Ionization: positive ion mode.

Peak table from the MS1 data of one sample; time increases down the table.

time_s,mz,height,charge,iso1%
788,101.070,1.1e1,-,-
788,111.701,4.1e0,-,-
788,202.011,4.1e0,-,-
788,265.182,3.7e0,-,-
789,140.999,3.2e1,-,-
789,110.523,7.1e0,-,-
789,108.964,6.1e0,-,-
789,102.034,4.1e0,-,-
789,340.355,1.3e1,-,-
789,125.971,1.3e1,-,-
789,102.127,6.1e0,-,-
789,109.531,4.1e0,-,-
790,158.963,3.9e1,-,-
790,114.016,7.2e0,-,-
790,243.891,2.9e1,-,-
790,115.968,2.6e1,-,-
790,337.276,2.3e1,-,-
790,163.993,7.1e0,-,-
791,100.963,5.1e0,-,-
791,182.965,3.8e1,-,-
791,101.511,8.1e0,-,-
792,254.919,5.1e0,-,-
793,223.992,2.2e1,-,-
793,165.993,2.1e1,-,-
793,282.916,1.0e1,-,-
793,272.898,7.1e0,-,-
794,141.957,3.0e1,-,-
794,128.959,1.6e1,-,-
794,137.971,1.5e1,-,-
794,146.984,4.1e0,-,-
794,155.002,1.0e1,-,-
794,482.413,6.0e0,-,-
795,113.965,3.1e1,-,-
795,130.963,1.1e1,-,-
795,580.207,7.1e0,-,-
795,126.971,5.1e0,-,-
795,142.990,1.8e1,-,-
795,117.965,1.3e1,-,-
795,100.964,7.9e0,-,-
796,145.955,1.7e1,-,-
796,435.265,7.1e0,-,-
796,147.953,6.1e0,-,-
796,115.971,2.5e1,-,-
796,273.179,6.1e0,-,-
796,153.961,5.6e0,-,-
797,186.980,3.3e1,-,-
797,156.993,1.4e1,-,-
797,101.508,1.1e1,-,-
797,223.991,2.1e1,-,-
797,531.398,1.4e1,-,-
797,102.129,1.0e1,-,-
797,313.263,7.1e0,-,-
797,100.954,5.1e0,-,-
797,144.971,4.1e0,-,-
798,144.989,1.2e1,-,-
799,539.200,3.9e1,-,-
799,537.188,1.5e1,-,-
799,213.896,8.1e0,-,-
799,157.998,5.1e0,-,-
799,539.191,3.8e1,-,-
800,541.194,2.0e1,-,-
800,290.613,1.8e1,-,-
800,284.918,1.8e1,-,-
800,101.072,1.2e1,-,-
800,302.983,2.2e1,-,-
800,165.987,2.0e1,-,-
800,186.950,1.2e1,-,-
800,109.518,4.1e0,-,-
801,140.998,3.2e1,-,-
801,270.102,2.6e1,-,-
801,337.280,2.2e1,-,-
802,128.954,1.0e1,-,-
802,542.188,5.1e0,-,-
802,270.098,2.2e1,-,-
803,115.968,2.7e1,-,-
803,505.264,2.6e1,-,-
803,291.609,1.2e1,-,-
804,579.203,6.1e0,-,-
804,141.962,4.0e1,-,-
804,101.010,1.3e1,-,-
805,241.893,2.9e1,-,-
805,466.270,1.9e1,-,-
805,101.510,9.1e0,-,-
805,111.929,3.1e0,-,-
805,531.378,3.0e0,-,-
805,243.887,3.5e1,-,-
805,100.014,1.5e1,-,-
805,101.069,1.2e1,-,-
805,256.925,1.1e1,-,-
805,163.994,8.0e0,-,-
806,108.023,7.1e0,-,-
806,146.988,6.1e0,-,-
807,137.966,1.6e1,-,-
807,195.998,5.1e0,-,-
807,291.125,5.1e0,-,-
807,165.993,1.9e1,-,-
808,128.953,1.4e1,-,-
808,160.978,4.1e0,-,-
808,282.917,9.1e0,-,-
809,130.972,9.1e0,-,-
809,536.193,9.1e0,-,-
809,223.995,2.5e1,-,-
809,115.965,2.3e1,-,-
809,483.284,1.8e1,-,-
810,114.017,1.0e1,-,-
810,592.578,4.1e0,-,-
810,154.972,2.0e1,-,-
811,144.977,1.0e1,-,-
811,537.214,1.3e1,-,-
811,300.977,1.1e1,-,-
812,284.908,1.7e1,-,-
812,183.973,9.1e0,-,-
813,128.950,1.3e1,-,-
813,130.967,6.1e0,-,-
813,505.257,2.7e1,-,-
813,112.960,9.9e0,-,-
814,137.972,1.5e1,-,-
814,108.019,5.1e0,-,-
814,101.073,2.0e1,-,-
814,102.128,7.1e0,-,-
814,167.987,5.6e0,-,-
815,302.988,1.6e1,-,-
815,117.960,1.5e1,-,-
815,466.271,1.4e1,-,-
815,101.010,1.4e1,-,-
815,156.995,1.0e1,-,-
816,125.970,8.1e0,-,-
816,158.007,7.1e0,-,-
817,483.275,2.9e1,-,-
817,101.967,5.1e0,-,-
817,131.531,4.1e0,-,-
818,112.520,3.6e1,-,-
818,288.909,5.1e0,-,-
819,165.986,2.0e1,-,-
819,256.914,1.4e1,-,-
819,443.336,1.1e1,-,-
820,304.976,1.0e1,-,-
820,538.208,7.1e0,-,-
820,110.520,6.1e0,-,-
820,223.991,2.5e1,-,-
820,140.958,1.0e1,-,-
820,108.966,6.1e0,-,-
820,149.025,6.1e0,-,-
820,417.241,6.1e0,-,-
821,100.015,1.7e1,-,-
821,703.557,5.1e0,-,-
822,302.981,1.8e1,-,-
822,243.888,3.5e1,-,-
823,539.193,3.4e1,-,-
823,101.967,9.1e0,-,-
824,186.979,3.9e1,-,-
824,291.610,1.0e1,-,-
824,125.969,1.1e1,-,-
825,142.995,2.3e1,-,-
825,290.616,1.6e1,-,-
825,138.971,1.3e1,-,-
825,101.013,1.2e1,-,-
825,270.097,2.7e1,-,-
826,115.968,2.5e1,-,-
826,101.510,1.2e1,-,-
826,137.968,9.5e0,-,-
826,111.967,6.1e0,-,-
827,245.884,1.8e1,-,-
827,102.130,1.2e1,-,-
827,114.017,1.2e1,-,-
827,112.969,7.1e0,-,-
827,124.969,5.1e0,-,-
827,141.987,3.2e1,-,-
827,146.987,6.1e0,-,-
828,153.955,7.7e0,-,-
828,526.443,7.3e0,-,-
828,113.966,2.4e1,-,-
828,751.522,8.1e0,-,-
828,100.959,7.1e0,-,-
828,110.981,4.1e0,-,-
829,141.962,3.6e1,-,-
829,256.922,1.7e1,-,-
829,291.888,7.1e0,-,-
829,183.968,7.1e0,-,-
829,113.018,3.4e1,-,-
830,101.508,1.2e1,-,-
831,154.977,1.9e1,-,-
831,156.994,1.1e1,-,-
831,707.498,8.1e0,-,-
831,539.200,1.3e1,-,-
831,159.978,6.1e0,-,-
831,462.423,4.1e0,-,-
832,102.508,5.1e0,-,-
833,158.966,2.4e1,-,-
833,111.598,5.1e0,-,-
833,804.616,3.0e0,-,-
834,223.992,3.0e1,-,-
834,154.970,1.3e1,-,-
834,570.467,1.1e1,-,-
834,114.014,9.4e0,-,-
834,241.890,3.6e1,-,-
834,113.014,2.6e1,-,-
834,112.965,7.1e0,-,-
834,108.023,5.1e0,-,-
835,165.994,2.2e1,-,-
